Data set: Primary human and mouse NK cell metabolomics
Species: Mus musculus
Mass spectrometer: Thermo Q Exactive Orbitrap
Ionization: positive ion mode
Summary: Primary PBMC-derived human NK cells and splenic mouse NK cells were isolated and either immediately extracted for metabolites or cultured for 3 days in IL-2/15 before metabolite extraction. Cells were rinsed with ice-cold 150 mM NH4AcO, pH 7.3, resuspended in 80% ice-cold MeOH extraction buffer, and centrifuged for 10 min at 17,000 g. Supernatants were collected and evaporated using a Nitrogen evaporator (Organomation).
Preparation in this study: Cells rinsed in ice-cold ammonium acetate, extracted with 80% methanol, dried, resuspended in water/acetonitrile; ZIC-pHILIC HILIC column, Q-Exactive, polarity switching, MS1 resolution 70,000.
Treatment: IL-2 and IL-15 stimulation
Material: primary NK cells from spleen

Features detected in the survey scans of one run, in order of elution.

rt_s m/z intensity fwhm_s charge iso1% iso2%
150 234.071 2.0e3 17 - - -
152 151.097 1.3e4 28 - - -
152 233.005 1.0e4 12 - - -
152 226.084 7.9e3 17 - - -
152 145.097 2.6e3 32 - - -
154 258.156 4.7e3 38 - - -
154 139.988 3.3e3 206 - - -
154 123.092 2.4e3 14 - - -
154 173.092 1.9e3 24 - - -
157 326.378 6.7e3 38 - - -
157 167.082 2.6e3 22 - - -
157 360.362 2.3e3 31 - - -
157 113.060 2.3e3 53 - - -
159 131.082 5.6e3 29 - - -
159 121.102 3.0e3 39 - - -
159 212.034 2.3e3 19 - - -
164 187.054 6.3e3 50 - - -
164 285.181 3.5e3 165 - - -
164 259.190 2.7e3 77 - - -
164 109.102 2.7e3 46 - - -
166 332.331 1.5e4 36 - - -
166 270.315 1.4e4 34 1 24 -
166 140.082 2.6e3 56 - - -
166 218.175 2.5e3 32 - - -
166 236.165 2.5e3 41 - - -
166 294.134 2.1e3 29 - - -
166 286.274 2.1e3 19 - - -
166 229.107 2.0e3 19 - - -
169 223.144 3.2e3 50 - - -
169 167.143 2.7e3 41 - - -
169 79.030 2.6e3 48 - - -
169 212.076 2.2e3 22 - - -
169 116.144 2.1e3 32 - - -
171 131.118 4.9e3 48 - - -
171 135.081 2.5e3 27 - - -
171 210.149 2.4e3 22 - - -
171 240.160 2.0e3 14 - - -
171 274.201 1.9e3 12 - - -
174 253.191 7.6e3 27 - - -
174 137.108 4.8e3 43 - - -
174 333.334 3.7e3 39 - - -
174 89.072 3.5e3 48 - - -
174 251.054 3.1e3 226 - - -
174 344.228 3.0e3 27 - - -
174 154.086 2.8e3 38 - - -
174 222.149 2.3e3 46 - - -
174 286.165 2.1e3 60 - - -
176 214.253 6.7e3 24 - - -
176 300.202 3.7e3 44 - - -
176 312.159 3.4e3 175 - - -
176 244.263 3.2e3 36 - - -
176 253.143 3.1e3 132 - - -
176 227.164 2.7e3 65 - - -
176 247.097 2.7e3 73 - - -
176 331.202 2.6e3 15 - - -
176 452.322 2.5e3 60 - - -
176 144.081 2.3e3 27 - - -
179 188.092 4.3e3 48 - - -
179 181.086 3.3e3 27 - - -
179 437.346 3.1e3 55 - - -
179 140.118 3.0e3 129 - - -
179 177.128 2.4e3 43 - - -
179 167.093 2.4e3 15 - - -
179 326.196 2.1e3 22 - - -
179 238.144 2.1e3 17 - - -
181 193.002 5.1e3 119 - - -
181 119.090 2.8e3 82 - - -
181 283.154 2.2e3 17 - - -
181 151.148 1.8e3 22 - - -
183 255.195 3.2e3 50 - - -
183 162.113 2.9e3 63 - - -
183 99.092 2.9e3 98 - - -
183 425.178 2.2e3 17 - - -
183 193.144 2.0e3 55 - - -
186 184.181 1.5e4 375 - - -
186 365.207 5.0e3 250 - - -
186 215.147 4.6e3 445 - - -
186 181.134 4.0e3 22 - - -
186 148.097 3.4e3 38 - - -
186 186.197 3.0e3 55 - - -
186 129.066 2.9e3 85 - - -
186 140.071 2.8e3 38 - - -
186 120.066 2.4e3 31 - - -
186 163.087 2.4e3 24 - - -
186 210.149 2.1e3 39 - - -
186 166.123 2.1e3 31 - - -
186 225.196 1.9e3 17 - - -
188 127.076 2.6e3 56 - - -
188 187.133 1.6e3 19 - - -
188 252.144 1.6e3 22 - - -
188 237.185 1.6e3 19 - - -
191 136.076 3.0e3 68 - - -
191 207.186 2.7e3 17 - - -
191 187.144 2.6e3 56 - - -
191 129.102 2.3e3 44 - - -
191 211.170 2.1e3 12 - - -
193 97.077 1.4e4 14 - - -
193 159.149 7.4e3 276 - - -
193 172.976 2.4e3 24 - - -
195 382.342 1.4e3 22 - - -
